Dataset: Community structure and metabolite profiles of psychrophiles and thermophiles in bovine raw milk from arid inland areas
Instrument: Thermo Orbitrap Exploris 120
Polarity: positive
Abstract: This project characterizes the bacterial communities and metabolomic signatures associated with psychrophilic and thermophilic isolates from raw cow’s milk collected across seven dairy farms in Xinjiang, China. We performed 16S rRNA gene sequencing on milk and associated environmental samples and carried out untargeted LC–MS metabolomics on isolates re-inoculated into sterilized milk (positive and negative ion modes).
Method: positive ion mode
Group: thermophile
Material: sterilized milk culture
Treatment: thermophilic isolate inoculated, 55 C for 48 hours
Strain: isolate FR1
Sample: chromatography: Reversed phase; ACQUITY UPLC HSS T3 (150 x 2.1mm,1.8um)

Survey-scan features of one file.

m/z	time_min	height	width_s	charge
127.0730	0.80	6.9e5	5	-
127.0393	0.80	5.9e5	3	-
159.0768	0.80	5.7e5	3	-
414.0467	0.80	5.0e5	3	1
487.1672	0.80	5.0e5	3	1
702.2679	0.80	4.8e5	2	1
110.0203	0.80	4.1e5	4	-
234.9907	0.80	3.4e5	2	-
236.9394	0.80	2.2e5	2	-
468.1133	0.80	2.0e5	1	-
297.0551	0.80	1.7e5	1	-
736.1579	0.80	1.5e5	2	1
274.1043	0.80	1.4e5	3	-
251.0882	0.80	1.4e5	3	-
492.0241	0.80	1.3e5	1	-
219.0410	0.80	1.2e5	2	-
182.9624	0.80	1.1e5	3	-
287.0995	0.80	1.0e5	2	-
280.9963	0.80	1.0e5	1	-
289.0577	0.81	4.3e5	2	2
217.1189	0.81	3.3e5	3	-
576.1000	0.81	3.0e5	2	1
194.0665	0.81	3.0e5	3	-
199.1053	0.81	2.9e5	3	-
132.0771	0.81	2.7e5	3	-
460.1152	0.81	2.1e5	1	-
281.0712	0.81	2.0e5	2	-
290.0578	0.81	1.9e5	1	-
275.0882	0.81	1.9e5	3	-
592.0947	0.81	1.9e5	2	1
162.0766	0.81	1.8e5	3	-
203.1144	0.81	1.8e5	2	-
265.1038	0.81	1.8e5	3	-
219.1345	0.81	1.7e5	4	-
486.0680	0.81	1.7e5	2	-
233.1139	0.81	1.6e5	6	-
268.1038	0.81	1.4e5	3	-
205.0820	0.81	1.1e5	6	-
245.0775	0.81	4.6e5	3	-
132.0658	0.81	3.9e5	3	-
775.1370	0.81	3.8e5	1	1
215.0668	0.81	3.3e5	2	-
774.1297	0.81	2.7e5	1	-
201.0876	0.81	2.2e5	3	-
160.0973	0.81	2.1e5	3	-
245.0494	0.81	1.9e5	1	-
184.0945	0.81	1.9e5	2	-
146.0816	0.81	1.7e5	4	-
310.1142	0.81	1.6e5	5	-
220.0822	0.81	1.5e5	5	-
139.0730	0.81	1.5e5	3	-
231.0982	0.81	1.3e5	5	-
249.1089	0.81	1.2e5	7	-
219.0483	0.81	1.2e5	2	-
224.0595	0.81	1.1e5	3	-
101.5090	0.81	1.1e5	5	-
206.0666	0.82	5.9e5	5	-
237.0631	0.82	5.5e5	2	-
432.0126	0.82	4.8e5	2	-
176.1286	0.82	2.4e5	3	-
203.0532	0.82	2.1e5	3	-
479.0889	0.82	1.7e5	2	-
459.1304	0.82	1.7e5	1	-
437.0175	0.82	1.4e5	1	-
205.9881	0.82	1.3e5	3	-
423.0654	0.82	1.1e5	1	-
149.0561	0.82	1.1e5	2	-
203.1396	0.82	1.1e5	5	-
339.0933	0.82	1.1e5	3	-
434.0090	0.82	1.1e5	2	-
163.0186	0.82	1.0e5	7	-
192.0872	0.82	3.8e5	3	-
103.5094	0.82	3.4e5	4	-
119.0454	0.82	3.4e5	2	-
178.1079	0.82	3.4e5	3	-
104.5096	0.82	1.9e5	3	-
278.1355	0.82	1.2e5	2	-
279.2327	0.82	1.2e5	7	-
204.0872	0.83	5.1e5	4	-
117.0743	0.83	4.7e5	3	-
245.1140	0.83	3.2e5	4	-
205.1188	0.83	2.7e5	6	-
184.9516	0.83	2.1e5	3	-
212.1400	0.83	2.1e5	2	-
217.1300	0.83	1.8e5	2	-
148.0973	0.83	1.1e5	7	-
203.1033	0.83	4.8e5	3	-
171.0769	0.83	3.9e5	3	-
132.1135	0.83	3.8e5	2	-
261.1452	0.83	2.9e5	3	-
112.0284	0.83	2.8e5	3	-
184.0645	0.83	2.1e5	2	-
249.1452	0.83	2.0e5	3	-
199.0642	0.83	1.8e5	2	-
158.0816	0.83	1.6e5	3	-
222.9700	0.83	1.4e5	3	-
138.0553	0.83	1.3e5	5	-
206.1393	0.83	1.1e5	2	-
229.0825	0.84	6.2e5	3	-
209.0607	0.84	3.9e5	3	-
209.9827	0.84	1.4e5	7	-
163.9771	0.84	1.1e5	3	-
143.0819	0.84	7.3e5	3	-
222.0979	0.84	5.2e5	3	1
188.0010	0.84	4.8e5	5	-
174.0766	0.84	4.3e5	2	-
229.0193	0.84	4.3e5	3	-
181.9433	0.84	3.8e5	3	-
144.1023	0.84	2.9e5	2	-
177.9928	0.84	2.6e5	3	-
259.0263	0.84	1.6e5	3	-
141.0663	0.84	1.5e5	2	-
183.9404	0.84	1.5e5	3	-
117.0154	0.84	1.4e5	5	-
244.0799	0.84	1.3e5	2	-
593.2183	0.84	1.2e5	2	-
189.9929	0.84	1.2e5	3	-
186.9478	0.84	1.2e5	3	-
208.0035	0.84	1.1e5	3	-
321.0671	0.84	1.1e5	2	-
210.1140	0.84	1.0e5	4	-
256.1298	0.85	5.9e5	2	-
173.0925	0.85	5.3e5	3	-
115.0174	0.85	3.8e5	4	-
215.1033	0.85	3.2e5	3	-
247.1408	0.85	3.0e5	2	-
177.0075	0.85	3.0e5	4	-
247.0796	0.85	2.9e5	2	-
199.0720	0.85	2.8e5	2	-
259.0931	0.85	2.3e5	4	-
130.0977	0.85	1.4e5	2	-
287.0882	0.85	1.3e5	4	-
199.9540	0.85	1.1e5	3	-
131.9301	0.85	6.5e5	8	-
149.9408	0.85	5.4e5	6	-
187.1083	0.85	4.4e5	3	-
222.1131	0.85	4.4e5	5	-
141.0887	0.85	3.2e5	1	-
219.0983	0.85	3.0e5	4	-
286.1407	0.85	2.8e5	2	-
247.1296	0.85	2.4e5	5	-
169.9904	0.85	2.1e5	6	-
151.9378	0.85	1.7e5	7	-
273.1091	0.85	1.4e5	3	-
226.1194	0.85	1.0e5	2	-
167.0919	0.86	4.4e5	2	-
133.9272	0.86	2.4e5	5	-
185.0925	0.86	1.9e5	5	-
213.0878	0.86	1.7e5	2	-
571.2363	0.86	1.6e5	3	-
275.1248	0.86	1.0e5	4	-
221.9828	0.86	4.4e5	2	-
102.0914	0.86	4.0e5	1	-
384.7731	0.86	3.9e5	2	2
811.3474	0.86	3.3e5	3	2
229.1189	0.86	3.2e5	4	-
310.1506	0.86	2.8e5	3	-
385.3440	0.86	2.2e5	2	-
124.0873	0.86	1.9e5	4	-
280.1401	0.86	1.5e5	3	-
128.0710	0.86	1.4e5	11	-
199.1086	0.86	1.4e5	4	-
174.9575	0.86	1.2e5	8	-
192.0509	0.86	1.1e5	7	-
271.0934	0.86	1.1e5	3	-
167.0457	0.86	1.1e5	3	-
171.1134	0.86	1.1e5	3	-
231.1458	0.86	1.0e5	3	-
376.2342	0.87	5.3e5	3	1
203.1787	0.87	4.3e5	2	-
256.8513	0.87	4.0e5	2	3
218.1756	0.87	4.0e5	3	-
192.1599	0.87	3.3e5	2	-
204.1599	0.87	3.0e5	3	-
126.0553	0.87	2.5e5	6	-
578.2573	0.87	2.4e5	2	1
799.3473	0.87	2.1e5	2	1
242.1757	0.87	1.9e5	2	-
565.3633	0.87	1.9e5	2	-
477.3103	0.87	1.6e5	2	-
334.1145	0.87	1.4e5	2	-
529.3862	0.87	1.2e5	2	-
653.2894	0.87	1.1e5	2	-
832.3528	0.87	1.1e5	2	2
565.2864	0.87	1.1e5	2	-
265.1968	0.87	5.3e5	3	2
326.2185	0.87	4.6e5	2	-
174.1243	0.87	4.6e5	2	-
247.1674	0.87	4.4e5	3	-
790.3421	0.87	4.3e5	3	2
113.0349	0.87	2.7e5	2	-
845.3536	0.87	2.6e5	3	1
165.0551	0.87	2.6e5	2	-
121.0400	0.87	2.5e5	3	-
134.0816	0.87	2.2e5	2	-
585.3761	0.87	2.2e5	2	-
679.7975	0.87	1.9e5	2	2
217.0828	0.87	1.8e5	2	-
450.2094	0.87	1.7e5	2	-
126.1281	0.87	1.7e5	2	-
136.0761	0.87	1.5e5	2	-
260.9733	0.87	1.5e5	3	-
395.3046	0.87	1.5e5	1	-
277.1040	0.87	1.4e5	3	-
277.1401	0.87	1.4e5	3	-
190.0718	0.87	1.2e5	3	-
432.1989	0.87	1.2e5	3	-
497.1994	0.87	1.1e5	2	-
262.1293	0.87	1.0e5	3	-
838.3063	0.87	1.0e5	2	-
370.2448	0.88	4.4e5	3	1
293.1918	0.88	4.3e5	3	2
340.1977	0.88	4.0e5	2	1
176.0922	0.88	3.6e5	3	-
186.0767	0.88	3.6e5	3	-
317.1464	0.88	2.8e5	2	-
208.1340	0.88	2.7e5	3	-
290.2336	0.88	2.4e5	2	-
189.0878	0.88	2.4e5	3	-
211.1085	0.88	2.3e5	3	-
122.0968	0.88	2.1e5	2	-
294.1557	0.88	1.8e5	3	-
352.1249	0.88	1.8e5	2	-
248.1863	0.88	1.7e5	2	-
276.1088	0.88	1.6e5	3	-
688.8025	0.88	1.5e5	3	2
781.3371	0.88	1.4e5	2	1
166.0980	0.88	1.4e5	2	-
615.7732	0.88	1.3e5	2	2
488.1939	0.88	1.3e5	3	-
263.1246	0.88	1.3e5	3	-
596.2685	0.88	1.2e5	2	-
170.9616	0.88	1.2e5	8	-
263.0883	0.88	1.2e5	3	-
264.1891	0.88	1.1e5	2	-
225.1242	0.88	1.1e5	3	-
257.1140	0.88	2.2e5	3	-
190.1078	0.88	1.9e5	4	-
275.0095	0.88	1.6e5	2	-
153.0412	0.88	1.5e5	2	-
414.2712	0.88	1.4e5	3	-
160.0609	0.88	1.4e5	4	-
206.1029	0.88	1.4e5	3	-
133.1056	0.88	1.3e5	4	-
180.1025	0.88	1.3e5	2	-
156.1388	0.88	1.2e5	3	-
213.1240	0.88	1.2e5	3	-
165.1140	0.88	1.1e5	2	-
394.1355	0.89	2.7e5	3	-
384.2243	0.89	2.2e5	3	-
226.0694	0.89	2.0e5	4	-
330.2105	0.89	1.4e5	3	-
187.0719	0.89	1.1e5	3	-
240.0874	0.89	1.0e5	3	-
227.1032	0.89	1.0e5	5	-
232.9989	0.89	1.5e5	7	-
260.9938	0.89	1.2e5	4	-
269.1132	0.89	1.1e5	2	-
159.1133	0.90	6.9e5	3	1
173.9813	0.90	1.5e5	15	-
125.9866	0.90	1.3e5	2	-
133.5152	0.90	1.2e5	2	-
170.9822	0.90	2.5e5	15	-
214.0042	0.90	1.7e5	14	-
190.9882	0.90	4.1e5	15	-
128.9511	0.90	2.2e5	3	-
186.9933	0.90	2.0e5	11	-
142.9668	0.91	4.7e5	15	-
192.1389	0.91	2.2e5	4	-
186.0379	0.91	1.4e5	3	-
145.9903	0.91	1.5e5	9	-
151.0969	0.91	1.3e5	4	-
236.1288	0.91	1.1e5	6	-
100.5102	0.92	4.4e5	3	-
127.9797	0.93	3.3e5	10	1
140.9878	0.93	1.5e5	8	-
125.9866	0.94	1.8e5	3	-
201.9769	0.94	1.2e5	4	-
100.5102	0.95	5.2e5	3	-
112.0182	0.95	3.0e5	4	-
199.9760	0.95	1.9e5	4	-
140.9961	0.95	1.7e5	14	-
168.9831	0.95	1.7e5	10	-
125.9867	0.95	1.6e5	3	-
165.0762	0.95	1.6e5	3	-
111.9687	0.95	1.4e5	4	-
139.9883	0.97	1.8e5	15	-
112.0182	0.97	3.1e5	4	-
100.5102	0.98	5.7e5	3	-
111.0205	0.98	6.9e5	13	-
144.9825	0.99	2.5e5	14	-
184.9861	0.99	2.4e5	49	-
143.0400	0.99	1.6e5	10	-
115.9644	0.99	1.5e5	3	-
159.0136	1.00	1.8e5	7	-
100.5102	1.01	5.6e5	5	-
125.9866	1.01	1.6e5	3	-
182.0297	1.03	6.6e5	7	1
131.9746	1.04	3.0e5	158	-
120.0239	1.04	1.6e5	11	-
144.9979	1.04	1.5e5	7	-
168.0140	1.05	4.8e5	7	-
172.9927	1.06	1.3e5	7	-
126.9719	1.07	6.5e5	15	1
111.9686	1.07	1.6e5	47	-
196.0090	1.07	1.2e5	7	-
100.5102	1.09	4.5e5	1	-
282.9112	1.09	1.2e5	10	-
159.9695	1.10	6.1e5	132	-
241.8846	1.10	1.2e5	8	-
114.9718	1.11	7.2e5	61	1
111.0920	1.11	3.0e5	3	-
303.8847	1.11	1.6e5	4	-
276.8975	1.11	1.5e5	7	-
304.8927	1.11	1.3e5	4	-
259.8952	1.11	1.0e5	9	-
200.9730	1.11	4.3e5	157	-
139.9636	1.12	1.3e5	57	-
124.0873	1.13	4.7e5	3	-
176.0922	1.13	3.0e5	2	-
127.0393	1.13	2.0e5	11	-
252.1450	1.13	1.6e5	2	-
146.9618	1.13	1.1e5	18	-
578.2574	1.13	1.0e5	3	-
832.3530	1.13	1.0e5	2	2
140.9876	1.13	6.9e5	2	-
229.9754	1.13	6.3e5	2	-
139.0506	1.13	5.3e5	3	-
318.9995	1.13	4.5e5	2	-
145.0976	1.13	4.0e5	3	-
100.0760	1.13	3.8e5	2	-
240.0874	1.13	3.8e5	2	-
128.9512	1.13	3.5e5	16	-
121.0400	1.13	3.1e5	2	-
222.1132	1.13	2.8e5	11	-
271.0021	1.13	2.7e5	2	-
229.1190	1.13	2.5e5	2	-
113.0349	1.13	2.5e5	2	-
186.0767	1.13	2.3e5	3	-
211.1086	1.13	2.2e5	2	-
811.3474	1.13	2.2e5	2	2
126.1281	1.13	2.2e5	2	-
169.9779	1.13	2.1e5	18	-
227.1034	1.13	2.1e5	2	-
126.0553	1.13	2.1e5	3	-
276.1451	1.13	2.1e5	2	-
175.1083	1.13	1.9e5	3	-
259.0932	1.13	1.9e5	2	-
180.1025	1.13	1.8e5	2	-
432.1989	1.13	1.7e5	2	-
266.1245	1.13	1.7e5	2	-
189.1238	1.13	1.7e5	2	-
488.1941	1.13	1.7e5	2	-
267.0733	1.13	1.6e5	2	-
240.0738	1.13	1.5e5	2	-
199.1085	1.13	1.5e5	3	-
276.1090	1.13	1.5e5	2	-
189.0876	1.13	1.4e5	2	-
372.1166	1.13	1.3e5	2	-
224.9966	1.13	1.1e5	3	-
260.9938	1.13	1.1e5	2	-
102.0917	1.13	1.1e5	2	-
387.1161	1.13	1.1e5	2	-
287.1248	1.13	1.1e5	2	-
183.1133	1.13	1.1e5	2	-
245.0777	1.13	1.1e5	1	-
254.1032	1.13	1.0e5	2	-
158.0929	1.13	1.0e5	2	-
171.1134	1.13	1.0e5	3	-
215.1396	1.13	1.0e5	2	-
485.3601	1.14	6.9e5	3	1
151.0970	1.14	5.8e5	2	-
103.0393	1.14	5.8e5	2	-
182.1028	1.14	5.6e5	2	-
340.1977	1.14	5.6e5	2	1
165.0551	1.14	5.2e5	2	-
326.2185	1.14	5.2e5	2	1
218.1757	1.14	5.1e5	2	1
144.1024	1.14	5.1e5	2	-
294.1558	1.14	4.7e5	2	-
119.0706	1.14	4.1e5	2	-
257.1141	1.14	4.1e5	2	-
282.1920	1.14	4.0e5	2	-
204.1600	1.14	4.0e5	2	-
277.1400	1.14	4.0e5	2	-
173.0789	1.14	3.8e5	2	-
164.9726	1.14	3.7e5	2	-
158.1544	1.14	3.4e5	2	-
233.9829	1.14	3.3e5	2	-
122.0968	1.14	3.2e5	2	-
162.9720	1.14	3.0e5	2	-
181.0950	1.14	2.8e5	2	-
248.1864	1.14	2.7e5	2	-
230.9836	1.14	2.7e5	3	-
310.1508	1.14	2.6e5	2	-
247.1674	1.14	2.3e5	3	-
356.1213	1.14	2.3e5	2	-
790.3424	1.14	2.2e5	2	2
217.1190	1.14	2.1e5	2	-
205.9993	1.14	2.0e5	2	-
